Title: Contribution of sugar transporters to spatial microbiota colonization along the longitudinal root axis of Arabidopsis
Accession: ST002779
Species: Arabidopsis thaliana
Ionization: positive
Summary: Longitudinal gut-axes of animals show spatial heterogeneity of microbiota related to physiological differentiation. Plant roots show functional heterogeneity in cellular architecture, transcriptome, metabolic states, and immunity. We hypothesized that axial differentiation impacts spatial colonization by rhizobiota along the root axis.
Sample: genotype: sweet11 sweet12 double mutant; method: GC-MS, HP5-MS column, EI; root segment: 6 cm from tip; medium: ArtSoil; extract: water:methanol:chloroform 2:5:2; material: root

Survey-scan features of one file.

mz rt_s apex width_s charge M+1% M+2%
255.2 1411 1.7e4 2 1 25 20
69.0 1411 1.2e4 3 - - -
484.5 1411 1.5e4 2 1 40 13
394.4 1411 1.4e4 2 1 34 8
81.1 1411 1.1e4 2 - - -
73.1 1420 4.5e4 3 - - -
217.1 1420 3.2e4 3 - - -
393.2 1420 2.6e4 2 - - -
361.2 1420 1.5e4 2 1 35 17
321.1 1420 1.5e4 2 1 26 12
394.2 1420 1.2e4 2 1 41 15
450.2 1421 1.4e4 2 1 43 28
221.1 1422 1.7e4 3 1 25 17
355.1 1422 1.5e4 3 1 38 27
119.1 1435 2.7e4 2 - - -
81.1 1435 2.4e4 2 1 13 -
161.1 1435 2.3e4 2 - - -
105.1 1435 2.2e4 2 - - -
131.1 1435 2.0e4 2 - - -
149.1 1435 1.8e4 3 - - -
130.0 1435 1.8e4 2 - - -
143.1 1435 1.7e4 2 - - -
93.1 1435 1.6e4 2 - - -
69.1 1435 1.6e4 3 - - -
91.0 1435 1.4e4 2 - - -
85.1 1435 1.4e4 2 1 11 -
97.1 1435 1.3e4 3 - - -
175.1 1435 1.1e4 2 1 21 -
396.4 1435 1.0e5 2 1 34 7
129.1 1435 9.4e4 2 - - -
357.4 1435 9.1e4 2 1 29 4
381.4 1435 4.2e4 2 1 33 7
486.5 1435 4.1e4 2 1 43 12
145.1 1435 3.4e4 2 - - -
95.1 1435 3.2e4 2 - - -
121.1 1435 3.2e4 2 - - -
255.2 1435 2.8e4 2 1 24 11
133.1 1435 2.7e4 3 - - -
356.3 1435 2.6e4 2 - - -
107.1 1435 2.6e4 2 - - -
159.1 1435 2.3e4 2 - - -
135.1 1435 2.1e4 3 - - -
109.1 1435 2.0e4 2 - - -
163.1 1435 1.9e4 2 1 19 27
160.1 1435 1.9e4 2 - - -
275.3 1435 1.9e4 2 1 25 6
213.1 1435 1.6e4 2 - - -
120.1 1435 1.5e4 2 - - -
71.1 1435 1.5e4 2 - - -
471.4 1435 1.4e4 2 1 38 14
173.1 1435 1.3e4 2 - - -
123.1 1435 1.2e4 2 1 15 -
111.1 1435 1.2e4 2 1 12 26
203.1 1435 1.2e4 2 - - -
177.1 1435 1.1e4 3 - - -
83.1 1435 1.1e4 2 - - -
221.1 1480 1.2e4 3 - - -
361.2 1480 3.1e4 3 1 33 16
204.1 1481 1.3e4 3 - - -
217.1 1481 2.2e4 4 1 25 12
